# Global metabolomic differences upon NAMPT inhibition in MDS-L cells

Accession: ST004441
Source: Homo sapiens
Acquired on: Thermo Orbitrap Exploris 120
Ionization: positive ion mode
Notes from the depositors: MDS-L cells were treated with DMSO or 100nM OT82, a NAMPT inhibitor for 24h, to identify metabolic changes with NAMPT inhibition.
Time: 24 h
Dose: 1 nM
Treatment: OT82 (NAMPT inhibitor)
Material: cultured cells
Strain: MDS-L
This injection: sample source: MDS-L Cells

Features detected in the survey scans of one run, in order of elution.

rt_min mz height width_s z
4.42 252.944 3.9e4 9 -
4.42 177.974 3.6e4 15 -
4.42 277.860 3.4e4 5 -
4.43 117.027 4.7e4 5 -
4.43 391.284 3.0e4 2 -
4.43 91.009 6.0e4 8 -
4.43 328.434 3.6e4 3 -
4.43 156.102 2.7e4 1 -
4.44 149.988 1.0e5 9 -
4.44 113.029 7.6e4 4 -
4.44 129.066 3.6e4 6 -
4.44 86.506 3.4e4 6 -
4.44 92.015 3.2e4 3 -
4.44 448.291 7.2e4 3 -
4.44 200.991 4.8e4 4 -
4.45 91.505 2.7e5 5 -
4.45 120.027 3.6e4 8 -
4.45 110.009 3.1e4 7 -
4.45 117.982 2.8e4 4 -
4.45 119.029 1.1e5 4 -
4.45 96.011 4.0e4 3 -
4.45 79.498 2.9e4 4 -
4.46 101.012 1.1e5 5 -
4.46 135.945 4.1e4 2 -
4.46 74.531 3.2e4 3 -
4.46 170.985 2.7e4 4 -
4.46 117.028 3.3e4 2 -
4.46 149.953 3.2e4 14 -
4.46 336.803 3.2e4 2 -
4.46 224.128 2.9e4 12 -
4.47 70.013 2.3e5 14 -
4.47 200.991 4.2e4 3 -
4.47 114.066 3.4e4 3 -
4.47 98.016 9.8e4 3 -
4.47 129.018 2.9e4 1 -
4.47 99.011 3.0e5 3 -
4.47 143.959 7.6e4 3 -
4.47 106.022 2.8e4 4 -
4.48 72.937 4.9e4 3 -
4.48 301.976 2.7e4 5 -
4.49 172.996 5.1e4 1 -
4.49 119.536 3.2e4 4 -
4.49 112.520 1.1e5 3 -
4.49 97.969 4.5e4 3 -
4.49 238.431 3.5e4 2 -
4.49 112.039 2.9e4 5 -
4.50 105.520 2.3e5 13 -
4.50 113.029 7.1e4 3 -
4.50 345.894 3.1e4 5 -
4.50 173.960 2.8e4 3 -
4.50 200.991 3.7e4 4 -
4.50 289.889 3.0e4 4 -
4.50 97.534 2.7e4 4 -
4.51 96.045 3.5e4 8 -
4.51 363.790 3.0e4 7 -
4.51 519.139 3.0e4 6 -
4.51 119.029 9.0e4 4 -
4.51 143.959 8.2e4 6 -
4.51 181.996 7.6e4 2 -
4.51 101.060 4.6e4 18 -
4.51 87.506 4.0e4 3 -
4.52 98.016 5.9e4 1 -
4.52 78.500 5.4e4 6 -
4.52 101.011 7.6e4 5 -
4.53 99.034 3.8e4 4 -
4.53 306.892 3.1e4 18 -
4.53 112.021 3.0e4 6 -
4.53 151.937 2.9e4 8 -
4.53 143.070 2.9e4 7 -
4.54 140.070 3.2e4 3 -
4.54 146.165 2.8e4 13 -
4.55 115.964 3.0e5 4 -
4.55 100.014 1.9e5 2 -
4.55 302.896 2.9e4 4 -
4.55 98.016 5.6e4 1 -
4.55 256.264 2.8e4 16 -
4.56 181.996 6.2e4 3 -
4.56 170.469 3.3e4 2 -
4.57 98.016 5.9e4 2 -
4.57 201.008 3.1e4 12 -
4.57 112.520 6.8e4 3 -
4.57 200.990 3.4e4 4 -
4.58 113.029 6.9e4 4 -
4.58 351.436 3.3e4 10 -
4.59 119.029 8.3e4 8 -
4.59 140.071 2.9e4 3 -
4.60 100.014 2.3e5 5 -
4.60 172.996 3.9e4 2 -
4.60 89.002 3.9e4 11 -
4.60 78.500 3.0e4 5 -
4.60 87.506 3.3e4 5 -
4.60 115.964 2.6e5 6 -
4.60 101.012 7.8e4 3 -
4.61 168.999 3.5e4 7 -
4.62 181.996 7.9e4 4 -
4.62 112.520 5.5e4 2 -
4.62 98.016 5.3e4 4 -
4.62 113.029 4.2e4 2 -
4.64 101.012 7.5e4 2 -
4.64 79.021 2.8e4 9 -
4.64 97.534 2.9e4 4 -
4.64 200.991 2.8e4 6 -
4.65 111.044 4.2e4 7 -
4.65 86.506 3.2e4 7 -
4.65 100.014 2.1e5 21 -
4.65 143.959 7.2e4 6 -
4.65 101.012 6.2e4 2 -
4.65 113.029 3.4e4 3 -
4.66 68.993 3.3e5 8 -
4.67 84.960 2.9e4 10 -
4.67 89.002 2.9e4 4 -
4.68 97.029 2.9e4 3 -
4.69 172.996 3.3e4 4 -
4.69 69.994 3.3e4 2 -
4.69 87.505 4.2e4 2 -
4.69 158.972 3.3e4 17 -
4.71 143.959 7.7e4 2 -
4.72 101.012 6.9e4 4 -
4.73 115.964 2.1e5 6 -
4.73 112.520 6.0e4 6 -
4.73 119.029 5.9e4 2 -
4.73 100.033 2.8e4 9 -
4.74 143.959 8.6e4 12 -
4.74 87.505 4.1e4 3 -
4.74 172.996 3.7e4 8 -
4.75 101.012 8.3e4 1 -
4.75 119.029 5.1e4 6 -
4.77 88.503 3.0e4 6 -
4.77 96.553 2.8e4 2 -
4.78 68.993 2.6e5 5 -
4.78 101.012 8.0e4 2 -
4.78 181.996 5.1e4 4 -
4.78 238.431 2.9e4 12 -
4.83 77.500 2.8e4 6 -
4.83 98.016 4.2e4 7 -
4.84 184.097 3.1e4 2 -
4.84 88.503 3.0e4 5 -
4.85 79.520 2.8e4 1 -
4.87 101.011 6.8e4 5 -
4.87 243.159 3.0e4 17 -
4.87 112.520 5.0e4 8 -
4.87 119.029 4.7e4 5 -
4.87 172.995 2.8e4 6 -
4.90 87.505 2.8e4 8 -
4.92 101.012 6.3e4 2 -
4.94 129.903 3.1e4 3 -
4.96 181.996 4.3e4 8 -
4.96 90.028 3.0e4 4 -
4.96 98.016 4.1e4 6 -
